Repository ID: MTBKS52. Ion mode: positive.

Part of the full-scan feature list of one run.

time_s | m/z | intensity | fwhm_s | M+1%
258 | 325.038 | 3.4e1 | 5 | -
258 | 633.120 | 3.2e1 | 4 | -
258 | 648.581 | 3.0e1 | 5 | -
258 | 1836.418 | 2.4e1 | 3 | -
258 | 567.047 | 1.3e1 | 4 | -
259 | 279.167 | 2.9e1 | 5 | -
260 | 128.952 | 6.2e1 | 25 | -
260 | 115.964 | 2.0e1 | 6 | -
261 | 611.150 | 3.4e1 | 6 | -
261 | 110.019 | 1.9e1 | 4 | -
262 | 111.984 | 2.2e1 | 3 | -
262 | 114.969 | 1.2e1 | 5 | -
262 | 536.222 | 1.9e1 | 4 | -
263 | 337.058 | 2.8e1 | 4 | -
263 | 779.177 | 6.6e1 | 2 | -
263 | 141.961 | 3.9e1 | 5 | -
263 | 813.116 | 2.6e1 | 3 | -
263 | 147.045 | 2.4e1 | 2 | -
265 | 1250.334 | 2.7e1 | 3 | -
265 | 789.609 | 2.1e1 | 5 | -
265 | 483.231 | 4.4e1 | 4 | -
265 | 840.110 | 3.7e1 | 4 | -
265 | 559.055 | 3.3e1 | 3 | -
265 | 801.184 | 3.0e1 | 5 | -
265 | 1272.313 | 2.9e1 | 3 | -
265 | 842.124 | 2.2e1 | 5 | -
266 | 819.187 | 4.8e1 | 3 | -
266 | 1305.252 | 3.9e1 | 2 | -
266 | 809.186 | 3.3e1 | 4 | -
266 | 340.049 | 2.7e1 | 3 | -
266 | 421.060 | 1.4e1 | 4 | -
266 | 177.056 | 1.3e1 | 5 | -
266 | 339.067 | 1.2e1 | 6 | -
267 | 579.166 | 5.4e1 | 6 | 26
267 | 111.983 | 2.1e1 | 9 | -
267 | 248.979 | 1.2e1 | 5 | -
268 | 112.018 | 2.1e1 | 3 | -
269 | 159.966 | 1.4e1 | 4 | -
269 | 577.163 | 2.4e1 | 5 | -
270 | 771.209 | 5.8e1 | 4 | -
